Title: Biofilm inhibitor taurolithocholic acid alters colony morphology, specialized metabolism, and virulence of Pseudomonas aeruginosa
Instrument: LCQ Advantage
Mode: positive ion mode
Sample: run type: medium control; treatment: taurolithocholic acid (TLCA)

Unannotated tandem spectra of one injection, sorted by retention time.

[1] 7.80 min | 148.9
116.4 (100), 134.4 (59), 149.0 (55), 130.0 (21), 136.6 (17), 120.7 (14), 92.4 (10), 130.7 (8), 106.7 (7), 107.8 (6), 72.2 (4)

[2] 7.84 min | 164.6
132.8 (100), 150.4 (79), 164.8 (65), 149.4 (53), 88.4 (37), 133.6 (34), 104.7 (33), 131.7 (29), 120.8 (25), 89.8 (19), 121.8 (15), 106.7 (13), 122.9 (10), 107.7 (8)

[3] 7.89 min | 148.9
116.4 (100), 148.8 (67), 134.4 (46), 133.2 (24), 138.3 (23), 93.0 (22), 120.7 (22), 136.5 (21), 119.8 (12), 104.9 (10), 115.2 (8), 84.8 (8), 129.9 (4)

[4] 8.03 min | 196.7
163.6 (100), 181.4 (71), 164.5 (25), 178.8 (22), 197.0 (14), 182.3 (11), 112.7 (11), 169.0 (8), 120.7 (7), 137.0 (6), 175.8 (6), 177.7 (5), 118.6 (5), 140.9 (3)

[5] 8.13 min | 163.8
149.5 (100), 133.5 (64), 106.7 (42), 131.6 (31), 135.8 (23), 119.6 (22), 104.6 (21), 163.8 (21), 115.5 (15), 144.7 (11), 134.5 (11), 116.5 (10), 89.7 (9), 140.5 (5)

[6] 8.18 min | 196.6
163.6 (100), 181.1 (45), 196.9 (19), 177.5 (13), 188.2 (13), 164.7 (13), 194.4 (12), 168.8 (9), 178.5 (9), 160.5 (8), 139.8 (7), 180.0 (6), 182.3 (5), 179.2 (4)

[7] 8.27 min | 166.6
148.7 (100), 119.8 (84), 152.6 (71), 134.4 (57), 105.8 (48), 166.9 (32), 90.4 (27), 104.7 (21), 106.8 (17), 70.6 (13), 132.9 (12), 149.5 (7), 124.7 (6), 121.2 (5)

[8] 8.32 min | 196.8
163.6 (100), 178.7 (90), 197.0 (83), 164.5 (49), 180.5 (34), 181.5 (28), 112.8 (20), 104.7 (11), 94.7 (9), 85.6 (8), 150.4 (5), 182.3 (5), 110.6 (4), 168.8 (4)

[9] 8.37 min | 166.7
148.7 (100), 152.6 (55), 104.9 (32), 119.8 (28), 136.7 (25), 106.5 (23), 104.2 (20), 130.9 (20), 151.1 (19), 92.8 (17), 134.2 (13), 138.8 (10), 105.7 (5)

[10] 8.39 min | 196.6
163.5 (100), 181.4 (37), 196.9 (36), 168.8 (18), 164.7 (15), 178.2 (9), 180.8 (8), 112.6 (8), 178.9 (7), 167.7 (4), 136.3 (4), 182.3 (3), 153.7 (3), 180.0 (2)

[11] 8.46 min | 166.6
134.5 (100), 104.6 (92), 152.3 (42), 138.6 (27), 148.1 (27), 119.7 (25), 148.8 (23), 110.7 (19), 166.7 (15), 133.7 (14), 107.2 (9), 151.3 (6), 122.8 (5), 121.0 (5)

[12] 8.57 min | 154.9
136.7 (100), 112.7 (50), 126.8 (41), 72.7 (26), 107.9 (24), 122.2 (23), 108.8 (22), 154.8 (18), 140.6 (14), 96.8 (9), 79.4 (8)

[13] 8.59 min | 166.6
148.8 (100), 152.4 (87), 104.7 (54), 134.7 (46), 119.7 (20), 147.4 (19), 122.6 (15), 120.9 (15), 167.0 (10), 133.6 (7), 140.5 (5)

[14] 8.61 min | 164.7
149.5 (100), 150.5 (61), 132.8 (54), 164.9 (31), 120.6 (20), 104.8 (17), 138.1 (17), 136.5 (13), 133.7 (11), 118.8 (11), 162.1 (10), 131.7 (10), 146.8 (9), 127.0 (8)

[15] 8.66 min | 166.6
148.7 (100), 152.5 (62), 134.2 (57), 119.7 (27), 149.8 (24), 166.6 (16), 94.7 (16), 134.9 (12), 120.9 (9), 147.6 (8), 138.9 (5), 151.6 (3)

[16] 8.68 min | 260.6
242.7 (100), 224.6 (53), 249.9 (43), 246.4 (41), 204.2 (32), 251.5 (31), 223.6 (23), 245.7 (22), 102.4 (19), 225.9 (19), 208.4 (19), 171.4 (16), 230.7 (14), 241.9 (12)

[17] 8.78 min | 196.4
163.6 (100), 181.4 (47), 180.3 (11), 178.1 (11), 178.9 (6), 134.6 (5), 167.9 (5), 196.7 (4), 70.1 (2), 168.8 (2)

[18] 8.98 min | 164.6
149.6 (100), 132.6 (80), 104.7 (53), 133.5 (49), 150.4 (41), 131.6 (25), 146.7 (24), 164.8 (16), 117.0 (12), 119.6 (11), 148.7 (9), 145.7 (9), 117.7 (8), 108.9 (7)

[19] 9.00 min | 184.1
155.6 (100), 154.6 (90), 183.8 (51), 156.7 (18), 104.9 (14), 139.8 (12), 165.9 (11), 166.9 (9), 86.1 (8), 127.4 (8), 171.6 (6), 108.9 (4), 148.1 (4), 138.5 (4)

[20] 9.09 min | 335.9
318.5 (100), 291.6 (53), 259.6 (45), 293.7 (30), 216.7 (13)

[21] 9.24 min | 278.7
204.5 (100), 148.8 (69), 264.5 (12), 252.1 (10), 166.6 (10), 278.7 (9), 216.6 (8), 254.0 (4), 222.5 (4), 190.8 (4)

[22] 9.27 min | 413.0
413.0 (100), 300.7 (8), 382.0 (5), 301.7 (4), 293.0 (2), 233.6 (1)

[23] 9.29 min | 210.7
148.8 (100), 166.8 (63), 196.1 (22), 210.9 (16), 192.7 (14), 191.8 (11), 178.7 (9), 182.8 (9), 152.8 (7), 181.7 (7), 186.4 (5), 81.5 (5), 175.8 (4), 164.7 (3)

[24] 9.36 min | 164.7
132.6 (100), 150.5 (85), 133.5 (70), 164.8 (57), 149.6 (51), 108.8 (24), 104.7 (18), 120.8 (14), 119.7 (12), 136.5 (9), 146.7 (8), 86.7 (8), 131.1 (7), 127.8 (7)

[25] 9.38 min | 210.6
177.6 (100), 148.8 (89), 182.7 (38), 210.9 (22), 166.7 (20), 164.3 (16), 163.5 (16), 192.6 (14), 205.5 (14), 195.4 (13), 140.9 (13), 201.6 (12), 165.0 (11), 154.9 (11)

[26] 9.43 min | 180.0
162.8 (100), 147.6 (24), 152.7 (22), 135.4 (15), 104.3 (13), 150.6 (6)

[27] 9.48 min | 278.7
204.6 (100), 148.9 (92), 166.4 (33), 264.3 (15), 206.7 (15), 263.1 (12), 216.7 (9), 260.8 (8), 203.9 (8), 222.6 (7), 250.8 (6), 162.6 (6), 123.0 (5), 232.6 (5)

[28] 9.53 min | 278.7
204.5 (100), 166.7 (79), 148.9 (51), 279.0 (26), 262.7 (24), 96.9 (18), 260.3 (16), 166.0 (16), 115.6 (14), 234.0 (14), 108.9 (12), 249.3 (7), 277.1 (5), 202.5 (4)

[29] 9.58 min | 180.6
162.6 (100), 180.7 (47), 148.5 (31), 139.0 (30), 122.7 (26), 166.5 (23), 105.4 (19), 104.8 (14), 178.6 (13), 69.8 (12), 120.8 (11), 95.8 (10), 164.1 (9), 134.7 (8)

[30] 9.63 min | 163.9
149.5 (100), 131.5 (59), 106.6 (52), 133.5 (41), 146.8 (21), 163.6 (16), 119.5 (14), 134.9 (13), 132.7 (12), 104.9 (11), 120.7 (11), 147.9 (8), 124.9 (5), 145.6 (5)

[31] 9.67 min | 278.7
204.5 (100), 149.0 (24), 166.7 (18), 260.3 (15), 203.8 (11), 243.0 (8), 207.6 (8), 232.7 (6), 249.9 (6), 274.4 (5), 264.6 (5), 218.8 (4), 246.5 (4), 166.1 (3)

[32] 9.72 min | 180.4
162.6 (100), 122.9 (50), 164.6 (18), 104.7 (17), 158.2 (15), 147.5 (9), 166.4 (8), 98.4 (7), 136.4 (6), 165.8 (6), 134.6 (3), 148.2 (3)

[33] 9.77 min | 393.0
148.9 (100), 279.7 (99), 278.6 (76), 149.8 (69), 166.6 (35), 260.7 (27), 261.3 (25), 167.7 (22), 150.7 (21), 259.8 (10), 373.9 (6), 262.2 (6), 280.8 (6), 168.7 (5)

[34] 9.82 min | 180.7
162.9 (100), 148.8 (65), 180.9 (60), 122.7 (40), 166.3 (31), 106.9 (26), 155.1 (18), 136.3 (18), 105.1 (17), 162.2 (17), 139.0 (11), 152.7 (10), 135.0 (8), 178.6 (6)

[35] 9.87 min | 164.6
149.4 (100), 131.6 (59), 150.5 (54), 132.7 (41), 104.8 (33), 164.8 (31), 146.8 (23), 119.7 (15), 136.5 (13), 138.7 (12), 133.4 (11), 117.3 (10), 108.8 (6), 145.6 (6)

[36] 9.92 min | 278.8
204.6 (100), 166.6 (33), 148.7 (23), 234.2 (21), 151.1 (10), 278.8 (8), 247.7 (6), 232.4 (6), 246.3 (4), 250.2 (3)

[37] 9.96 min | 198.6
180.7 (100), 162.6 (80), 179.8 (76), 184.6 (64), 85.8 (29), 113.8 (28), 134.9 (27), 78.8 (20), 169.7 (17), 80.9 (14), 182.8 (13), 136.6 (13), 86.6 (11), 142.5 (7)

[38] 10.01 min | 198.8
166.4 (100), 180.8 (98), 85.6 (79), 184.5 (67), 198.7 (37), 152.7 (31), 180.0 (25), 181.6 (24), 125.9 (24), 135.8 (22), 110.9 (18), 162.9 (16), 123.2 (10), 164.9 (5)

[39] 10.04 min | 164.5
149.6 (100), 131.6 (83), 133.5 (70), 132.6 (55), 164.9 (54), 150.5 (48), 146.7 (28), 119.0 (22), 104.7 (19), 117.4 (16), 121.0 (14), 106.0 (11), 72.6 (11), 58.7 (8)

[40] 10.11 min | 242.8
243.0 (100), 224.3 (18), 140.8 (16), 211.8 (16), 214.0 (14), 217.7 (9), 228.4 (8), 222.7 (7), 134.8 (7), 182.7 (6), 227.5 (6), 210.5 (5), 241.3 (3)

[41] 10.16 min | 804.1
412.8 (100), 721.2 (19), 597.1 (16), 771.2 (7), 414.3 (4)

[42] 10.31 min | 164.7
132.7 (100), 150.5 (58), 133.5 (47), 149.5 (35), 54.3 (25), 131.7 (20), 106.7 (10), 119.4 (10), 104.5 (10), 152.4 (9), 136.7 (8), 153.3 (7), 118.2 (6), 162.0 (6)

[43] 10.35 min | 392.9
148.9 (100), 149.9 (54), 279.7 (53), 166.6 (44), 278.8 (41), 167.7 (30), 261.4 (28), 260.7 (19), 259.6 (9), 280.6 (6), 340.2 (5), 150.8 (5), 320.2 (4), 113.6 (4)

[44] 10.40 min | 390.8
148.9 (100), 278.6 (72), 166.6 (54), 260.3 (21), 112.6 (4), 277.7 (2)

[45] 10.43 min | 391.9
148.8 (100), 278.7 (89), 166.7 (50), 260.3 (27), 112.5 (5), 279.7 (4), 259.2 (4), 149.9 (4), 277.8 (3)

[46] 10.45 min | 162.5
106.7 (100), 162.8 (64), 144.6 (63), 84.6 (55), 104.9 (47), 148.4 (46), 131.7 (44), 130.7 (26), 145.3 (24), 107.9 (19), 88.7 (18), 149.2 (11), 118.8 (10), 114.2 (5)

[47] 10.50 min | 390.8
148.9 (100), 278.6 (74), 166.6 (71), 260.4 (19), 112.6 (5), 277.8 (3)

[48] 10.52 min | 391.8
148.9 (100), 278.6 (68), 166.7 (39), 260.3 (24), 112.5 (4), 259.1 (3), 258.2 (2), 277.7 (2)

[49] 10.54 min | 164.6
149.5 (100), 150.5 (94), 133.5 (83), 132.7 (79), 164.8 (68), 131.8 (60), 136.9 (49), 146.6 (30), 104.7 (28), 90.8 (17), 116.7 (16), 148.5 (13), 118.6 (8), 120.7 (6)

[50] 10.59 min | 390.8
148.9 (100), 278.6 (80), 166.7 (52), 260.3 (20), 112.5 (4), 259.4 (2)

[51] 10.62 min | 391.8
278.7 (100), 148.9 (85), 166.7 (48), 260.5 (29), 259.8 (6), 259.2 (4), 149.8 (3), 112.3 (3), 148.1 (3), 331.0 (2)

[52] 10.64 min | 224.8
180.8 (100), 206.8 (60), 224.9 (51), 178.5 (26), 177.6 (22), 205.7 (11), 148.6 (10), 192.8 (10), 179.7 (9), 95.8 (8), 195.6 (6), 212.4 (5), 208.0 (3), 210.7 (2)

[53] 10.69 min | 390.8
148.9 (100), 278.6 (50), 166.7 (41), 260.4 (12), 112.5 (4), 277.6 (3), 259.5 (2)

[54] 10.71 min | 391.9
148.9 (100), 278.6 (97), 166.6 (49), 260.4 (32), 259.6 (5), 112.6 (4), 258.6 (4), 165.5 (3)

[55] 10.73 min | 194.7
161.6 (100), 162.7 (42), 179.6 (37), 176.8 (29), 194.9 (23), 178.9 (18), 159.6 (13), 180.6 (11), 150.8 (11), 175.6 (10), 88.7 (9), 166.7 (8), 165.7 (5), 132.7 (5)

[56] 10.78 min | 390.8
148.9 (100), 278.6 (72), 166.6 (58), 260.3 (17), 112.5 (5)

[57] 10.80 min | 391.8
278.6 (100), 148.9 (98), 166.7 (47), 260.4 (35), 112.5 (6), 277.8 (4), 279.7 (3), 259.1 (3), 150.0 (2)

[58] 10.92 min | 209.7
135.0 (100), 177.6 (93), 195.5 (60), 146.8 (47), 194.8 (28), 191.8 (26), 166.8 (20), 149.8 (18), 173.2 (15), 176.7 (13), 148.8 (12), 190.9 (9), 192.7 (7), 174.4 (5)

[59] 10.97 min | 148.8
116.6 (100), 134.3 (88), 148.8 (23), 115.9 (20), 127.9 (18), 120.9 (14), 130.8 (10), 129.6 (6), 84.9 (4), 138.6 (4), 105.5 (3), 102.6 (3)

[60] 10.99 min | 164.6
132.6 (100), 149.6 (67), 164.8 (66), 131.7 (50), 133.5 (38), 117.5 (32), 150.5 (31), 128.7 (24), 120.5 (23), 102.5 (14), 99.7 (14), 104.7 (14), 145.3 (12), 136.6 (12)

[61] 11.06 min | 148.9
116.6 (100), 134.4 (56), 130.8 (24), 149.0 (24), 100.8 (11), 106.7 (10), 138.7 (9), 120.7 (9), 133.8 (8), 139.8 (7), 102.1 (4), 124.7 (2)

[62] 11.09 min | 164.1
133.6 (100), 149.6 (75), 131.6 (45), 163.8 (28), 132.7 (12), 150.5 (11), 147.0 (10), 119.6 (8), 89.6 (8), 106.5 (6), 148.7 (4), 120.5 (4), 117.8 (4), 161.5 (4)

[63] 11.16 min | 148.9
134.4 (100), 116.6 (95), 148.9 (25), 130.0 (14), 102.8 (13), 133.2 (11), 104.7 (10), 115.9 (7), 138.2 (6), 130.8 (5), 84.9 (5), 121.0 (3), 131.5 (3)

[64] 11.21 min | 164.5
132.6 (100), 133.5 (99), 149.5 (95), 150.6 (55), 131.6 (54), 120.8 (18), 117.5 (16), 146.4 (9), 103.1 (7), 162.5 (6), 138.7 (5), 134.2 (4)

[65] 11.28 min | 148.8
116.5 (100), 134.3 (43), 149.0 (43), 131.8 (8), 129.5 (8), 130.8 (6), 138.3 (4), 84.8 (3), 115.8 (3), 76.4 (3), 120.7 (2)

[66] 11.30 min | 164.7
132.7 (100), 131.3 (47), 150.5 (46), 149.5 (40), 104.7 (20), 164.5 (20), 119.7 (19), 133.6 (17), 122.8 (12), 148.8 (12), 147.0 (9), 135.8 (9), 87.7 (9), 136.8 (7)

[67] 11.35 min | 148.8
116.6 (100), 148.8 (49), 134.4 (21), 120.5 (19), 131.9 (13), 130.6 (13), 138.8 (11), 72.8 (9), 133.5 (6), 129.7 (4), 113.5 (4)

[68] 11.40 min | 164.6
149.6 (100), 132.7 (63), 150.4 (59), 131.7 (58), 105.3 (54), 133.6 (43), 120.7 (22), 164.9 (16), 146.3 (13), 134.7 (11), 89.3 (11), 95.0 (8), 136.2 (7), 118.2 (3)

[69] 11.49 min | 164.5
132.6 (100), 150.5 (90), 149.7 (77), 133.6 (76), 164.6 (65), 148.9 (45), 131.5 (44), 117.4 (33), 119.7 (21), 146.5 (21), 105.8 (18), 120.7 (14), 89.7 (12), 118.6 (10)

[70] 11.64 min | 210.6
148.8 (100), 210.9 (59), 166.9 (38), 184.6 (36), 192.9 (35), 174.9 (28), 192.1 (26), 164.3 (26), 153.5 (24), 163.5 (17), 145.8 (15), 195.5 (14), 178.1 (14), 95.6 (14)

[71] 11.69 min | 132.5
118.6 (100), 85.7 (60), 100.7 (26), 132.7 (22), 114.8 (13), 115.7 (10), 132.1 (9), 103.8 (5), 88.4 (4), 74.5 (4), 44.0 (3), 104.7 (3), 86.5 (2)

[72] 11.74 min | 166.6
166.8 (100), 152.5 (82), 148.7 (68), 133.6 (43), 119.7 (32), 134.6 (25), 104.9 (20), 149.5 (13), 106.7 (12), 124.9 (9), 138.0 (8), 122.5 (6)

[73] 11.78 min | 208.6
190.5 (100), 172.9 (32), 175.5 (24), 151.6 (17), 193.6 (16), 165.8 (14), 179.3 (13), 192.8 (12), 118.9 (12), 194.3 (11), 150.7 (6)

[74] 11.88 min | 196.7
163.5 (100), 180.9 (41), 178.7 (38), 181.6 (24), 196.9 (22), 168.8 (19), 112.6 (14), 182.5 (7), 174.1 (5), 164.7 (5), 196.3 (4), 177.8 (4), 141.0 (3), 167.7 (3)

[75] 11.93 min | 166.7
151.7 (100), 134.7 (77), 148.7 (71), 167.0 (66), 152.6 (47), 105.0 (44), 133.8 (40), 124.5 (38), 94.3 (17), 83.7 (17), 119.6 (15), 74.5 (14), 149.5 (13), 80.4 (12)

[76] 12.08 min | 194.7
179.4 (100), 161.7 (65), 162.7 (52), 180.3 (39), 175.9 (16), 166.6 (13), 194.9 (13), 96.7 (13), 176.8 (11), 88.7 (9), 182.7 (9), 150.9 (6), 118.6 (6), 175.0 (6)

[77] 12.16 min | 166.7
152.5 (100), 148.8 (50), 119.7 (41), 166.3 (28), 134.7 (25), 104.7 (21), 122.5 (19), 106.7 (18), 166.9 (15), 147.3 (13), 139.1 (13), 149.9 (12), 138.1 (8), 83.8 (8)

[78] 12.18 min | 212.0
149.8 (100), 195.0 (94), 148.6 (44), 212.0 (39), 168.9 (29), 182.9 (26), 120.5 (21), 167.7 (20), 194.3 (17), 176.0 (15), 155.0 (11), 151.5 (11), 164.7 (10)

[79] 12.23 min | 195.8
163.6 (100), 181.1 (58), 132.5 (14), 176.9 (13), 196.1 (6), 162.5 (5), 146.9 (5), 150.5 (4), 88.5 (3), 166.6 (3), 124.5 (3)

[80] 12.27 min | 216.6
198.6 (100), 112.6 (28), 192.0 (23), 172.6 (20), 184.8 (19), 103.9 (12), 199.2 (11), 206.7 (10), 169.8 (9), 117.2 (9), 183.2 (8), 128.9 (7), 216.3 (7), 188.1 (6)

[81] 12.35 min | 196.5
163.6 (100), 181.4 (78), 112.9 (13), 164.7 (12), 168.8 (10), 162.8 (5), 147.2 (5), 182.2 (4), 178.6 (3), 183.7 (3), 158.8 (2)

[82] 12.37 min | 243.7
243.9 (100), 226.0 (73), 228.2 (67), 129.8 (59), 225.1 (42), 157.1 (41), 136.6 (20), 190.6 (20), 218.5 (15), 207.8 (13), 178.2 (11)

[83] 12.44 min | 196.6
163.6 (100), 181.3 (75), 178.7 (9), 178.0 (9), 112.9 (8), 186.2 (6), 182.6 (6), 126.4 (6), 164.7 (5), 140.9 (5), 196.9 (4), 136.7 (3), 187.3 (3), 153.8 (3)

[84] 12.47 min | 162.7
148.3 (100), 104.8 (53), 162.8 (48), 130.5 (40), 106.6 (40), 116.6 (20), 144.8 (13), 100.7 (12), 86.2 (11), 88.6 (11), 147.4 (8), 118.8 (4), 117.6 (4)

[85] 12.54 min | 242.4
214.3 (100), 192.4 (99), 224.0 (90), 186.1 (58), 181.8 (57), 242.2 (38), 124.5 (33), 228.5 (29), 227.8 (26), 152.0 (19), 210.7 (17), 165.1 (14), 202.5 (13), 128.7 (9)

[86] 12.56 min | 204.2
186.6 (100), 161.5 (13), 78.6 (12), 135.6 (11), 187.5 (11), 189.6 (9), 168.6 (8), 182.6 (7), 184.2 (4)

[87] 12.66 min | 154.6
140.6 (100), 136.8 (71), 126.7 (51), 112.7 (24), 71.6 (19), 69.1 (16), 154.7 (16), 122.6 (15), 108.7 (14), 96.7 (13), 98.8 (12)

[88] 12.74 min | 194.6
161.6 (100), 176.4 (87), 179.5 (86), 166.7 (42), 162.8 (40), 180.4 (30), 128.8 (24), 112.4 (18), 136.0 (14), 132.8 (10), 135.0 (10), 164.8 (6), 175.7 (4), 192.7 (4)

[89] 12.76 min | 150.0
149.8 (100), 111.8 (63), 117.7 (58), 131.8 (36), 132.9 (28), 92.7 (22), 134.5 (17), 148.2 (16), 116.7 (14), 103.4 (11)

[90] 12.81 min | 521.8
395.5 (100), 408.9 (63), 287.6 (48), 440.6 (40), 350.9 (38), 521.9 (36), 349.8 (30), 409.6 (25), 501.6 (15), 417.8 (14), 392.6 (3)

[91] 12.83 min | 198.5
162.4 (100), 179.6 (100), 180.7 (88), 85.8 (33), 113.8 (32), 103.0 (21), 122.8 (18), 177.6 (16), 184.5 (15), 196.8 (11), 166.4 (5), 148.6 (3), 169.9 (2)
